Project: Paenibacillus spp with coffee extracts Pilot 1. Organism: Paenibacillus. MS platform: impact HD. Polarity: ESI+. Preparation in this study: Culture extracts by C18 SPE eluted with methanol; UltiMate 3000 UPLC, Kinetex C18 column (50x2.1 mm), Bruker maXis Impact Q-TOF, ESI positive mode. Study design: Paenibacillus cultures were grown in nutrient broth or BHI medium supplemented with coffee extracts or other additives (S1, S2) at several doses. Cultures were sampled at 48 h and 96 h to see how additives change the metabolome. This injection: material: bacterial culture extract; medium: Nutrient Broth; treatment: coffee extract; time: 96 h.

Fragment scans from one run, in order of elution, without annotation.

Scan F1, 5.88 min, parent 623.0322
ProductMz  Rel. Int.
125.959  4
228.963  6
269.920  6
289.928  8
290.912  5
291.923  5
311.934  4
329.944  4
331.941  13
333.938  6
351.950  11
352.932  4
353.943  5
373.954  5
393.962  29
395.960  7
413.971  15
415.964  14
455.981  26
457.975  8
475.988  28
477.985  42
478.984  6
540.003  100
541.007  9
558.017  36
623.032  85

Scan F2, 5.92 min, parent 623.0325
ProductMz  Rel. Int.
125.958  4
228.963  7
287.932  5
289.929  6
290.911  4
291.924  6
309.938  5
329.948  4
331.942  10
333.937  5
351.948  7
353.947  4
373.955  4
393.962  22
395.958  7
413.970  17
415.964  15
455.982  19
457.980  7
475.988  24
477.984  39
478.988  4
540.004  100
541.007  11
558.015  32
623.031  82

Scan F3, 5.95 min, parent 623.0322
ProductMz  Rel. Int.
228.963  7
269.921  5
289.928  8
291.925  4
329.944  6
331.942  10
333.936  4
351.950  10
352.936  4
353.943  5
393.961  22
413.969  17
415.965  14
455.982  19
457.977  7
475.989  22
477.985  39
540.003  100
541.006  11
558.015  35
623.032  88

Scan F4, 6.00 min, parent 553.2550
ProductMz  Rel. Int.
109.068  4
128.921  4
184.863  4
186.971  3
228.961  14
419.173  7
469.307  4
550.624  3
551.634  4
553.253  100

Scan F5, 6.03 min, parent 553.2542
ProductMz  Rel. Int.
70.022  5
104.955  7
172.954  7
176.039  8
186.971  9
195.067  10
228.963  24
419.172  12
420.184  9
550.625  6
553.254  100

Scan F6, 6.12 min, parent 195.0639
ProductMz  Rel. Int.
83.020  5
110.036  25
123.010  18
138.035  100
139.038  5
195.064  30

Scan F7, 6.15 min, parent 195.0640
ProductMz  Rel. Int.
83.020  7
110.036  22
123.010  18
138.035  100
139.039  5
195.063  27

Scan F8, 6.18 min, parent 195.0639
ProductMz  Rel. Int.
83.020  7
109.004  4
110.036  27
123.010  19
138.035  100
195.064  29

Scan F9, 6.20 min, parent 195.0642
ProductMz  Rel. Int.
83.020  7
109.004  7
110.035  24
123.010  16
138.036  100
139.038  5
195.064  31

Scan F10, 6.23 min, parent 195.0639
ProductMz  Rel. Int.
83.021  4
109.004  5
110.036  19
123.010  13
138.035  100
139.038  5
195.064  22

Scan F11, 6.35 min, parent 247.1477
ProductMz  Rel. Int.
80.906  4
98.022  6
107.022  5
120.046  8
124.054  100
125.057  11
148.059  19
149.059  6
154.044  5
165.087  16

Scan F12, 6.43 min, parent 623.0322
ProductMz  Rel. Int.
125.958  5
184.863  4
228.963  9
289.928  7
291.924  6
329.944  5
331.941  12
351.947  8
353.945  7
391.965  5
393.962  21
395.960  5
413.969  18
415.965  10
455.982  20
457.978  8
475.987  18
477.983  36
478.981  5
540.004  100
541.006  11
558.014  28
623.031  92

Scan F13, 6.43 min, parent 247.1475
ProductMz  Rel. Int.
80.910  5
104.957  7
107.024  12
120.047  11
124.054  100
125.055  12
148.058  23
165.090  10

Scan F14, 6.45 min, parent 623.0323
ProductMz  Rel. Int.
228.964  10
269.921  6
287.932  5
289.927  8
290.910  6
291.924  4
329.947  4
331.941  15
333.936  5
349.953  4
351.950  9
353.944  5
373.958  5
393.963  30
395.962  5
413.969  15
415.967  14
455.981  22
457.978  9
475.987  25
477.984  43
478.980  4
540.004  100
541.008  10
558.014  39
623.033  82

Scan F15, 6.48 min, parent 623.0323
ProductMz  Rel. Int.
125.959  4
228.962  9
269.919  6
287.932  6
289.928  5
290.915  6
291.925  5
292.905  5
329.946  4
331.942  15
333.935  4
349.956  6
351.947  9
353.946  5
373.956  5
393.964  29
413.970  10
415.964  12
455.985  22
457.975  8
475.988  21
477.984  45
478.976  5
540.004  100
541.009  8
558.014  33
623.031  78

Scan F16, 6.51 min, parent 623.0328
ProductMz  Rel. Int.
228.961  7
269.918  5
287.934  4
289.928  8
291.921  5
292.908  5
311.936  4
329.942  5
331.940  15
333.934  5
351.949  9
353.944  4
373.955  5
391.961  4
393.963  27
395.957  4
413.969  14
415.966  13
455.982  20
457.979  5
475.989  20
477.984  35
540.003  100
541.009  10
558.016  28
623.032  73

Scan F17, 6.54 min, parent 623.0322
ProductMz  Rel. Int.
228.962  8
269.920  5
289.927  6
290.912  5
311.935  4
329.946  5
331.941  15
333.938  5
351.948  8
353.945  7
373.955  5
391.964  4
393.962  24
395.957  6
413.968  14
415.966  15
455.983  19
457.976  4
475.991  25
477.985  36
478.987  5
540.003  100
541.005  12
558.015  34
623.031  79

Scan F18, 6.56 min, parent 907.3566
ProductMz  Rel. Int.
515.188  1
907.356  100

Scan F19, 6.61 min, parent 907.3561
ProductMz  Rel. Int.
515.193  1
907.356  100

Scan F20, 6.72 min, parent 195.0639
ProductMz  Rel. Int.
83.020  10
109.005  5
110.036  19
123.010  18
138.035  100
139.040  5
195.064  19

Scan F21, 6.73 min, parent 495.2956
ProductMz  Rel. Int.
104.957  6
184.864  13
195.064  2
266.882  2
413.256  5
415.266  2
441.209  3
495.296  100

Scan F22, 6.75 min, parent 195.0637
ProductMz  Rel. Int.
83.020  9
109.005  5
110.036  27
123.010  19
138.035  100
195.064  30

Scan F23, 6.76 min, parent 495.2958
ProductMz  Rel. Int.
104.957  6
184.864  21
186.969  7
242.833  3
301.125  4
413.259  7
441.205  3
493.205  3
495.295  100

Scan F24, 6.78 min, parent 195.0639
ProductMz  Rel. Int.
83.021  5
109.005  5
110.036  22
123.010  15
138.035  100
195.064  21

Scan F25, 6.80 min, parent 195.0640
ProductMz  Rel. Int.
83.020  8
109.004  5
110.036  28
123.010  18
138.035  100
195.064  29

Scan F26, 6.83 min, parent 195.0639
ProductMz  Rel. Int.
83.020  10
109.004  5
110.036  23
123.010  14
138.035  100
195.064  21

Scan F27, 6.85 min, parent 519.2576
ProductMz  Rel. Int.
104.956  2
123.083  5
128.920  1
184.865  12
186.968  3
380.352  2
444.377  4
445.385  2
446.393  3
517.372  2
517.469  4
519.258  100

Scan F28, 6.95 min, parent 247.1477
ProductMz  Rel. Int.
80.906  6
83.021  5
107.024  11
120.049  5
124.054  100
125.061  5
148.058  19
165.086  8
184.864  10
189.086  5

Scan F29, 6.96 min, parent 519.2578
ProductMz  Rel. Int.
90.938  2
104.955  5
123.083  3
172.953  3
184.863  11
186.970  3
266.875  2
346.773  1
444.382  2
445.388  2
446.388  3
517.466  3
519.258  100

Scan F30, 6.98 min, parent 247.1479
ProductMz  Rel. Int.
80.907  4
83.020  8
107.026  9
120.049  7
124.054  100
125.058  4
148.058  18
165.084  6
184.864  16

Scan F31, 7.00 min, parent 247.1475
ProductMz  Rel. Int.
83.019  6
107.026  7
120.047  4
124.054  100
125.057  9
148.057  27
154.044  4
165.085  14
184.864  11

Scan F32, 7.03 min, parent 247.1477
ProductMz  Rel. Int.
107.024  6
124.054  100
125.059  8
148.057  29
149.056  4
165.086  9
184.863  14
206.117  4

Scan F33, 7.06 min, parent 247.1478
ProductMz  Rel. Int.
83.020  5
107.026  9
124.053  100
125.058  8
148.057  24
165.086  6
184.864  15

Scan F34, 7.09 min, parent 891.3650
ProductMz  Rel. Int.
184.864  2
186.970  1
214.946  1
228.963  1
415.138  6
499.197  1
854.847  1
855.092  1
891.362  100

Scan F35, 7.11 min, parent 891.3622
ProductMz  Rel. Int.
186.971  1
214.951  1
228.967  1
254.964  1
415.136  5
416.141  1
499.197  1
500.194  1
841.932  1
854.590  1
854.830  1
891.361  100

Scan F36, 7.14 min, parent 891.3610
ProductMz  Rel. Int.
415.135  6
416.140  1
499.197  1
855.101  1
891.362  100

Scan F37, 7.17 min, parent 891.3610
ProductMz  Rel. Int.
184.862  1
415.135  6
416.138  1
499.197  2
854.833  1
855.085  1
855.344  1
869.095  1
869.337  1
891.362  100

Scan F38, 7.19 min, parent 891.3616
ProductMz  Rel. Int.
184.864  3
228.963  2
254.969  1
266.878  2
284.794  1
415.139  4
446.711  1
854.581  1
855.094  1
870.124  1
891.362  100

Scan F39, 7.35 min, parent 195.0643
ProductMz  Rel. Int.
109.004  5
110.037  12
123.010  6
138.035  100
139.037  4
195.064  21

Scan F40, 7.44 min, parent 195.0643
ProductMz  Rel. Int.
110.037  24
123.010  19
138.036  100
139.042  5
195.063  29
